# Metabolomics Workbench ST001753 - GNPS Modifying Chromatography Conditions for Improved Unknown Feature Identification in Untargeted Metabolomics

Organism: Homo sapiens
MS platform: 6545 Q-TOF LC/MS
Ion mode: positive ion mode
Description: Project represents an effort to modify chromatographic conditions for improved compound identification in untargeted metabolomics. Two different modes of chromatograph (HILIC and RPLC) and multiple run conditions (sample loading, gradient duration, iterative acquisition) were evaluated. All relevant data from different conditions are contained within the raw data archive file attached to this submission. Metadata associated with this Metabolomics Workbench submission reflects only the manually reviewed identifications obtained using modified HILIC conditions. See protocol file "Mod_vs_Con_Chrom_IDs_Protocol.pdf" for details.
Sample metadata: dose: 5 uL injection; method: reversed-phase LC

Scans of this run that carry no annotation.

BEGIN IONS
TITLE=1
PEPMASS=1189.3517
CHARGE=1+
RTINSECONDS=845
184.070 69
361.994 57
711.275 68
729.482 83
747.457 152
753.583 197
754.596 99
755.406 77
764.551 192
772.595 105
781.537 73
784.579 168
785.586 69
788.545 444
789.492 57
789.551 106
794.549 76
806.564 999
807.475 55
807.569 281
808.385 84
808.563 157
818.577 57
823.518 94
834.580 177
841.487 90
1173.247 101
1189.338 102
END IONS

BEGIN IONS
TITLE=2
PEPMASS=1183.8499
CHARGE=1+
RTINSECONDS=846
694.514 116
747.494 93
748.947 39
753.586 999
754.583 442
755.569 42
764.555 122
772.505 57
772.578 70
781.568 58
794.562 90
795.562 137
799.253 47
803.491 52
806.562 375
807.575 147
808.588 71
814.530 110
815.553 120
818.570 65
819.557 80
830.571 249
831.565 79
1048.511 50
1050.860 33
1076.648 38
1152.664 40
1161.345 33
END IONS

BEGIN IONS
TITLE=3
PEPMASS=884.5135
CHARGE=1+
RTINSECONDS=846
209.091 43
283.997 142
324.999 165
326.009 111
494.230 137
502.341 40
528.351 146
529.351 45
554.195 46
564.260 78
614.267 147
745.367 42
749.426 39
754.395 47
780.545 87
806.557 81
812.518 86
814.564 49
815.535 56
815.575 59
816.577 289
838.520 38
852.510 101
862.560 59
866.485 40
867.025 41
867.986 84
884.513 999
END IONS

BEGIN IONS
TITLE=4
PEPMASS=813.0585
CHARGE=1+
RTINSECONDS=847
71.071 26
86.096 115
124.999 50
146.980 46
167.975 36
184.072 999
185.076 305
186.077 116
187.056 34
349.206 30
478.325 63
496.225 22
504.347 23
505.346 30
528.334 37
529.346 36
547.292 22
583.506 23
625.495 26
627.532 50
747.491 60
765.560 27
767.562 30
789.533 27
794.571 67
806.565 235
807.568 137
808.574 48
END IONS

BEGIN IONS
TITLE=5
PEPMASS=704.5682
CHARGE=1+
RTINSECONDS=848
86.096 62
184.038 39
184.073 999
185.074 78
406.270 30
415.245 25
478.325 35
658.257 33
704.564 368
END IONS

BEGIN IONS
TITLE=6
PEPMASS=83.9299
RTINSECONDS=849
42.036 554
51.939 353
54.935 119
55.935 840
55.944 660
56.048 999
67.933 415
END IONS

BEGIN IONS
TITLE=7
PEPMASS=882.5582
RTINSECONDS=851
104.106 53
146.981 85
184.071 181
324.999 392
335.960 35
466.961 70
530.270 73
590.505 51
623.485 37
639.530 49
705.469 32
741.571 52
753.593 82
754.585 53
755.496 85
756.554 158
765.547 33
806.537 32
806.577 35
814.479 41
814.571 999
815.570 312
816.642 33
824.475 74
831.044 57
833.540 59
860.944 34
866.711 32
END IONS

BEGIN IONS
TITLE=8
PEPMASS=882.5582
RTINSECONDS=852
86.096 80
184.068 33
322.997 31
325.006 112
475.805 45
560.733 60
599.500 68
690.492 73
695.499 50
699.532 57
735.472 41
753.587 75
755.487 77
756.503 32
757.547 55
788.491 49
790.557 59
791.567 36
793.585 37
794.555 44
795.564 36
806.555 76
814.570 999
815.577 166
823.528 70
833.541 36
836.214 35
851.505 40
END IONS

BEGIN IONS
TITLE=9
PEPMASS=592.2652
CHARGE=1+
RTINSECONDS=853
57.069 150
80.948 148
192.989 62
236.008 53
264.261 108
277.015 369
278.995 61
307.026 921
308.032 283
311.249 61
317.807 103
318.023 180
354.034 83
355.072 97
489.219 93
489.242 80
490.235 347
491.233 220
507.433 124
528.758 53
535.247 95
536.242 329
546.256 130
547.385 125
559.724 55
572.548 124
574.485 105
592.265 999
END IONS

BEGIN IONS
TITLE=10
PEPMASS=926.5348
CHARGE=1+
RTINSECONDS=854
86.096 44
281.008 35
325.002 198
326.003 262
354.033 31
455.976 80
609.483 48
627.448 46
627.510 83
731.500 92
732.491 102
756.558 22
760.276 24
767.422 74
787.930 36
790.567 999
791.568 211
794.574 26
807.555 31
832.584 47
840.586 110
852.507 43
856.515 31
856.566 94
858.571 149
859.527 35
902.967 45
904.408 41
END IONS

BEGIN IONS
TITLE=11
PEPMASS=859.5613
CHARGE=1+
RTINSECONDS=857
146.981 524
184.073 999
283.995 115
504.339 551
577.518 169
586.106 55
630.477 135
658.380 145
674.521 130
675.517 397
732.515 49
782.558 873
782.910 41
791.188 188
791.569 661
792.582 84
800.504 141
813.495 66
813.545 490
814.490 317
816.110 83
816.501 49
816.556 124
836.021 311
836.266 52
856.573 160
857.572 74
END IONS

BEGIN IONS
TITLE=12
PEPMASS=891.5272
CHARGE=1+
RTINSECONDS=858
59.066 64
184.069 111
282.990 75
325.999 72
422.132 81
478.324 68
504.340 123
557.248 126
562.251 59
578.504 65
580.517 83
581.282 67
595.254 142
595.456 54
606.796 105
612.222 109
614.528 114
621.266 160
726.892 75
782.559 269
783.557 164
813.494 140
814.489 108
845.512 108
859.493 281
860.505 131
864.510 72
891.529 999
END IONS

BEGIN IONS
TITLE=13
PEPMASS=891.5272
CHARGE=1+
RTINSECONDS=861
83.087 104
104.105 203
282.991 119
297.005 50
315.015 80
373.027 52
478.324 56
504.343 85
577.507 75
581.276 142
595.233 83
595.261 81
603.253 55
621.282 74
746.932 109
772.158 67
780.538 103
782.563 238
786.563 72
813.496 89
832.384 48
835.606 87
856.560 86
859.507 112
860.491 84
868.982 75
874.017 94
891.524 999
END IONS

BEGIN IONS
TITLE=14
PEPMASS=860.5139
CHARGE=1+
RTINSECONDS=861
184.073 339
185.077 57
265.989 42
283.999 71
285.999 36
307.300 62
478.323 47
504.340 136
552.253 35
560.285 52
577.310 36
604.269 96
718.394 50
782.560 125
783.573 147
785.578 30
790.558 55
792.576 36
801.521 39
814.509 107
815.430 27
828.553 37
832.579 88
852.671 67
856.577 44
857.576 193
858.581 51
860.508 999
END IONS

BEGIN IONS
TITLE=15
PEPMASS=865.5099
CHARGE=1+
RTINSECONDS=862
86.097 153
283.037 153
287.992 304
446.871 88
476.305 183
504.356 39
506.352 73
550.229 75
550.328 109
553.336 40
554.245 126
623.843 115
688.702 37
700.904 92
742.416 77
757.522 50
774.508 57
783.573 54
793.037 60
798.596 72
816.564 68
818.512 78
820.437 65
842.540 225
842.597 85
850.003 117
857.592 92
865.504 999
END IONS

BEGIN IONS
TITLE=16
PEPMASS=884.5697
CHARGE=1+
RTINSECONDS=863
86.095 40
115.054 36
183.173 34
184.069 24
186.066 38
279.999 23
283.014 26
325.000 41
563.471 21
603.377 25
676.956 72
697.510 32
757.512 188
782.565 230
792.555 26
815.461 40
816.584 999
817.469 21
817.588 234
825.542 22
832.577 41
850.545 82
851.552 38
856.577 35
862.066 29
884.578 172
END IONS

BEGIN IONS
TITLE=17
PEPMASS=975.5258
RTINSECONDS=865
104.107 54
278.992 41
325.002 999
422.906 51
517.248 39
550.322 35
617.257 22
666.785 49
745.478 29
785.792 21
792.586 64
808.550 42
808.579 24
809.569 55
832.552 34
840.590 48
858.594 82
882.508 25
941.938 33
952.488 42
975.526 488
END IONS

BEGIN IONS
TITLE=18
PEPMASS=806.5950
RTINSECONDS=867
69.068 32
86.096 22
184.072 440
185.076 61
196.074 15
360.983 20
363.185 29
420.876 36
465.347 46
478.328 19
505.353 16
526.323 18
602.526 25
623.495 15
623.557 67
624.558 28
713.850 15
721.493 13
723.488 34
747.491 61
747.541 219
773.504 16
779.585 23
780.549 28
780.605 14
781.543 21
782.567 69
806.605 999
END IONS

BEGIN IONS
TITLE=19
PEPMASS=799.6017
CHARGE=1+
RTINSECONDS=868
124.999 28
184.073 960
185.078 166
590.476 23
651.808 20
757.499 27
767.604 30
799.600 999
END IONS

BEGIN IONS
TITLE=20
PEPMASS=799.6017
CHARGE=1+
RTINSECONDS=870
184.073 999
185.074 59
198.087 33
416.867 51
424.892 29
502.326 39
504.345 104
649.523 32
659.528 34
664.886 43
687.462 33
688.438 30
708.528 53
740.568 28
766.572 47
766.745 25
767.604 68
768.552 55
773.516 73
782.380 34
784.555 43
786.605 36
787.604 57
790.549 23
799.605 733
END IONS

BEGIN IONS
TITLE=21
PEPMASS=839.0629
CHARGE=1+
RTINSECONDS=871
146.980 38
184.073 999
185.076 112
292.962 23
502.325 28
506.361 156
507.364 70
526.327 297
527.332 110
528.332 41
603.535 31
604.531 26
627.535 121
628.537 65
679.938 33
687.428 24
697.431 41
721.543 27
754.300 24
768.298 27
770.555 29
808.564 22
809.575 24
832.581 32
833.587 73
834.582 47
835.600 27
839.058 242
END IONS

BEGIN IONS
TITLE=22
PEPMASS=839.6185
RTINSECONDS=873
184.072 861
184.120 24
185.077 289
366.222 36
366.328 67
421.254 40
423.061 154
502.340 28
503.333 82
506.355 51
508.360 28
526.319 106
528.331 132
536.211 135
605.544 71
623.501 25
689.059 29
732.039 23
733.515 95
733.861 46
750.494 103
751.581 60
757.348 151
806.382 91
808.572 303
809.013 40
812.265 51
839.629 999
END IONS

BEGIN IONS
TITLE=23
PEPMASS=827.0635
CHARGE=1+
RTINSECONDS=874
86.098 522
123.117 701
418.864 312
502.328 815
503.318 346
506.355 999
507.360 516
508.368 220
526.322 297
546.240 458
548.826 740
603.535 692
604.531 423
608.564 479
624.250 439
627.531 561
679.437 316
680.163 355
680.432 581
680.942 336
684.431 493
684.944 532
756.349 715
757.357 423
787.514 490
801.527 226
808.589 238
810.587 475
END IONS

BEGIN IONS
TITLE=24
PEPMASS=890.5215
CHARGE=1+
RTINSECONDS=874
86.095 33
117.069 33
166.062 12
263.227 16
279.140 10
287.004 160
287.992 248
324.999 47
440.972 21
502.331 196
503.332 29
504.328 29
506.345 93
507.363 83
509.365 26
516.245 46
560.247 46
562.267 19
582.281 26
587.535 35
617.461 35
734.399 22
808.577 70
844.523 58
846.539 57
855.738 29
888.510 76
890.518 999
END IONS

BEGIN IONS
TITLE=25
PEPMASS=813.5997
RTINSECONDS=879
86.096 75
184.073 999
185.076 117
186.078 25
187.077 27
502.328 199
503.326 24
506.362 99
603.532 42
628.538 26
750.513 24
766.580 22
808.580 41
809.582 57
END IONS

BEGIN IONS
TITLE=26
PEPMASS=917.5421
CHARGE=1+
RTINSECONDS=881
281.005 194
502.332 322
506.362 168
555.233 126
573.480 134
603.534 162
623.295 110
626.480 192
772.551 100
780.531 160
782.550 89
782.589 158
808.565 262
809.585 472
810.585 215
812.594 79
822.786 80
831.627 94
832.579 179
833.585 110
835.586 111
850.553 150
850.599 75
859.570 154
871.515 90
876.564 111
908.029 206
917.536 999
END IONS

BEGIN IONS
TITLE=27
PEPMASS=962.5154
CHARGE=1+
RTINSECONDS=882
86.094 34
327.277 79
455.936 54
456.950 48
489.018 107
502.321 160
617.291 22
619.296 124
625.553 48
626.254 20
694.347 44
707.483 42
749.500 152
782.580 25
808.579 762
809.344 21
831.600 27
832.577 67
834.589 55
835.586 51
856.893 35
859.598 38
893.027 38
930.524 43
930.561 56
931.495 83
932.514 66
962.514 999
END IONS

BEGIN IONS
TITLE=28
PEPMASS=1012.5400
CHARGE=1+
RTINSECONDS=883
429.375 36
502.332 110
601.086 37
604.527 47
625.518 88
702.864 65
760.517 74
786.601 98
808.579 808
809.577 154
810.114 35
814.038 95
825.505 58
832.649 46
834.575 47
835.598 110
858.585 191
865.555 35
876.567 999
877.570 54
887.116 69
927.503 60
944.530 47
944.560 41
962.512 45
966.439 58
966.534 59
1012.539 301
END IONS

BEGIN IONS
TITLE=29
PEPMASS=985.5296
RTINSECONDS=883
74.096 260
602.511 93
625.500 67
687.389 75
742.563 82
745.547 72
745.586 101
749.504 107
767.591 47
772.535 176
786.601 73
808.579 772
809.587 189
810.575 119
812.536 53
814.001 67
831.628 171
832.579 60
838.601 77
849.521 65
858.595 89
865.571 66
876.567 59
877.581 126
902.576 66
917.719 133
977.483 53
985.536 999
END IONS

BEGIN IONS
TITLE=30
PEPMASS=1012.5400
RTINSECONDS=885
90.973 53
278.203 32
355.061 50
671.260 107
707.492 32
742.575 51
749.490 44
796.574 76
808.581 788
809.582 151
813.632 39
832.573 89
834.553 85
835.593 96
858.567 63
876.472 75
876.567 999
877.130 42
877.572 55
878.553 47
878.927 28
886.693 29
927.591 31
933.267 55
944.669 33
962.537 59
963.595 48
990.455 69
END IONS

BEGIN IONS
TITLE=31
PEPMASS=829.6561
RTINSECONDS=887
104.106 39
146.979 55
184.072 999
490.855 29
502.334 48
509.273 33
517.282 29
558.824 39
625.559 60
646.479 52
655.101 40
682.935 71
683.664 26
693.918 36
738.346 48
742.565 26
751.121 28
770.491 127
771.491 58
771.534 91
772.235 28
782.560 46
799.575 26
802.524 37
808.582 161
809.572 94
818.592 27
825.538 40
END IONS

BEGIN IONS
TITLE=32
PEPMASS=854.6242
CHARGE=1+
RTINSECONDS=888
177.162 25
184.073 941
185.072 21
206.020 57
388.660 75
433.917 23
582.862 31
616.336 30
658.550 23
685.412 23
687.543 24
706.357 37
737.487 24
742.563 42
774.588 28
794.960 26
795.005 30
795.524 34
796.559 29
808.576 74
811.582 33
832.532 25
832.571 40
834.591 29
835.591 26
836.398 49
848.603 45
854.623 999
END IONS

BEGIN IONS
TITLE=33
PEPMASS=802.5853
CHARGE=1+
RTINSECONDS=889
82.072 70
86.095 107
127.892 46
146.981 139
164.926 69
184.073 278
186.075 50
255.122 48
397.917 35
505.416 37
599.491 51
613.513 43
614.518 59
625.518 74
724.259 37
737.508 110
738.525 71
744.471 59
749.506 221
750.506 43
751.472 39
759.527 39
768.594 99
769.589 130
776.529 35
795.609 56
796.578 999
797.580 240
END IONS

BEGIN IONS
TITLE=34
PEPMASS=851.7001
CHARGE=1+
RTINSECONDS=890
184.072 119
185.074 39
487.506 22
498.369 25
529.341 13
549.485 25
597.471 17
603.542 28
603.821 13
629.399 16
668.494 15
728.323 13
737.508 15
783.568 189
784.561 54
784.591 38
792.498 35
792.575 44
793.573 19
809.579 22
810.606 20
819.602 14
828.097 14
828.601 24
834.593 72
835.601 39
849.552 16
851.706 999
END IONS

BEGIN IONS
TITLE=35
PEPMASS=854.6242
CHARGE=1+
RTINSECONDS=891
184.074 548
252.047 153
506.347 101
507.358 109
526.316 114
528.348 262
529.349 220
545.447 138
550.234 165
553.267 139
601.723 109
619.290 221
629.549 167
630.533 170
654.566 141
693.940 228
695.430 159
705.434 112
711.931 95
735.532 98
745.581 133
757.311 180
757.351 137
792.986 102
834.592 521
849.607 112
851.515 188
854.624 999
END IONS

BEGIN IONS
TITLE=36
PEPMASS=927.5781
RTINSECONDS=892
86.096 29
277.065 27
325.000 567
325.997 29
506.362 46
629.408 43
655.497 22
775.525 42
800.520 50
801.509 34
816.585 28
834.598 124
835.592 55
858.602 36
859.597 999
860.599 57
900.555 32
927.577 360
END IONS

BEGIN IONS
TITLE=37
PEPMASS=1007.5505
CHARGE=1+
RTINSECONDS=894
81.069 41
86.095 70
207.103 40
548.890 22
641.597 39
647.514 71
651.527 36
687.286 82
688.262 40
709.261 99
710.001 31
710.756 14
782.560 19
801.730 36
809.579 46
834.598 349
835.604 85
836.567 19
838.572 18
858.590 108
860.601 21
892.544 34
903.606 26
905.462 33
940.532 38
961.499 60
981.524 43
1007.553 999
END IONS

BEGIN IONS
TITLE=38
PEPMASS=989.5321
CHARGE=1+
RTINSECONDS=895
288.324 55
495.119 38
630.552 21
632.153 21
653.544 16
706.307 26
768.586 70
769.567 14
775.508 59
776.523 92
806.573 36
807.562 49
816.482 54
816.591 105
817.594 41
834.597 381
834.724 21
835.281 49
835.603 423
836.519 26
836.590 63
836.847 35
837.049 13
902.534 41
943.516 64
944.580 41
959.521 66
989.529 999
END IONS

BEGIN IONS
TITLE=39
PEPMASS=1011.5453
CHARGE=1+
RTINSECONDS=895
340.931 112
592.443 106
629.535 46
651.542 69
748.479 143
770.504 64
775.516 255
776.510 46
807.671 53
809.550 46
812.612 88
833.583 55
834.596 999
835.531 64
835.586 136
836.617 75
837.947 88
847.170 53
858.593 118
902.576 61
903.591 238
919.320 85
919.611 58
936.992 199
943.941 81
947.965 61
982.530 101
1011.541 925
END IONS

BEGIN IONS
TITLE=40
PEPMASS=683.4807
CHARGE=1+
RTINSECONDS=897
46.064 40
77.906 58
90.978 25
168.067 87
339.286 72
341.013 22
355.064 112
397.878 100
400.959 74
429.089 62
486.507 27
527.813 120
540.705 22
565.676 23
615.493 999
615.610 32
616.498 117
616.600 27
625.516 42
649.406 24
650.875 61
651.201 67
653.396 44
END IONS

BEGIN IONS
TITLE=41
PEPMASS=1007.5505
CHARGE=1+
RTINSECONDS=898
346.977 21
687.284 232
709.259 82
743.573 27
754.574 24
768.589 26
782.605 60
792.587 22
793.588 36
810.563 38
819.648 27
825.494 64
834.600 224
835.602 107
836.599 58
846.575 20
893.564 37
902.595 31
936.478 25
945.512 43
950.531 41
951.051 35
962.462 25
965.528 35
967.507 26
990.052 87
999.471 25
1007.550 999
END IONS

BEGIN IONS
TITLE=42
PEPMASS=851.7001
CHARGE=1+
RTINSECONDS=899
86.096 21
184.072 47
369.311 16
530.351 10
571.467 22
597.472 10
598.546 10
600.500 10
613.555 16
623.502 11
648.692 12
668.605 10
722.546 13
723.547 10
724.542 37
781.611 34
782.619 31
783.561 110
783.622 368
784.590 67
792.591 19
816.475 10
819.580 14
829.089 10
829.572 12
835.612 12
843.605 10
851.707 999
END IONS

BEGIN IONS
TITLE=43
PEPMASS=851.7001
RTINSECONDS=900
74.096 19
86.096 35
184.072 56
430.917 13
464.355 35
479.974 15
498.889 16
548.818 12
549.479 16
601.517 17
623.492 17
724.542 31
725.479 17
756.343 11
781.618 25
782.619 46
783.562 120
783.622 446
784.578 198
786.598 12
792.572 25
792.602 19
793.505 19
793.585 14
797.594 10
834.594 32
843.025 11
851.706 999
END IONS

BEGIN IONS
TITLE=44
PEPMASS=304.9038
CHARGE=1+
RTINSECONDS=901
82.955 30
90.975 42
96.937 544
108.885 65
116.978 68
123.078 119
128.959 170
152.873 238
154.887 116
164.872 305
166.888 31
168.867 999
170.880 98
172.858 145
180.865 330
184.894 39
198.876 365
199.786 35
199.868 71
200.928 138
212.234 62
214.795 200
219.038 116
228.887 227
242.864 61
244.870 191
244.903 30
256.988 71
END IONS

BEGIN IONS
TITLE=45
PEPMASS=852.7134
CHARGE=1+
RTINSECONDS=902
85.101 30
86.096 21
146.979 39
184.071 34
441.237 22
488.340 27
601.512 26
725.501 87
781.615 44
784.581 999
785.582 220
830.072 26
830.587 22
852.710 627
END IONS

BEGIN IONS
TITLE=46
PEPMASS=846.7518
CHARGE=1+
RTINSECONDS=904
69.064 32
72.090 31
87.099 34
109.100 79
146.982 73
184.073 999
237.218 52
263.231 38
391.281 45
547.469 191
549.486 375
563.495 34
573.484 181
575.500 155
601.520 128
663.550 49
781.595 40
781.626 28
787.551 161
801.573 35
824.066 45
824.571 37
829.727 91
831.558 38
834.603 88
835.597 50
844.534 33
846.752 320
END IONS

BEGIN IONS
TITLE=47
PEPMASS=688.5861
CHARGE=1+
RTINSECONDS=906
46.065 999
90.976 71
184.071 188
204.182 179
231.199 242
245.083 141
249.141 25
284.208 45
309.081 37
319.222 117
370.346 77
390.173 39
417.770 26
453.940 29
503.301 61
553.798 47
591.266 21
END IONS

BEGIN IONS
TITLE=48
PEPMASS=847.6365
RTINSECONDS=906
67.054 36
146.978 92
184.073 519
185.079 50
245.226 51
337.272 38
547.468 117
548.470 71
549.483 165
550.485 329
573.490 52
574.481 115
575.496 61
576.511 143
601.515 36
602.519 115
748.563 31
780.551 97
790.413 32
807.636 106
808.632 49
818.612 76
819.607 35
824.582 33
830.716 57
834.604 103
836.612 41
847.641 999
END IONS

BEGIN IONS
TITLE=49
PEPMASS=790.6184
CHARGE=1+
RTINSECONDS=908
84.913 29
86.059 20
125.000 18
184.073 875
185.076 115
186.077 26
469.799 20
605.546 102
790.625 999
END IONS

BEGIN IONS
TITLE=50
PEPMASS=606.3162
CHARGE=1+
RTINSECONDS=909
59.074 117
152.151 101
184.071 76
238.912 26
278.995 30
279.995 143
306.018 75
307.005 166
317.050 88
320.096 60
322.011 67
323.009 25
389.117 42
402.913 29
403.151 43
448.186 38
468.835 43
491.211 62
499.216 40
503.219 25
503.245 55
510.765 66
527.766 79
547.249 142
560.307 43
573.825 54
574.796 22
606.315 999
END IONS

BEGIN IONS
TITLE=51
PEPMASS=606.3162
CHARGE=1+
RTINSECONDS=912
69.068 28
87.046 130
87.097 20
175.128 45
185.071 30
234.118 76
274.038 20
294.010 23
308.035 131
308.677 57
321.046 70
322.010 319
322.115 51
323.011 97
401.812 58
450.550 104
454.169 34
477.206 32
481.729 51
513.944 58
514.273 58
516.269 21
525.727 37
542.793 39
547.241 195
556.731 76
560.314 56
606.314 999
END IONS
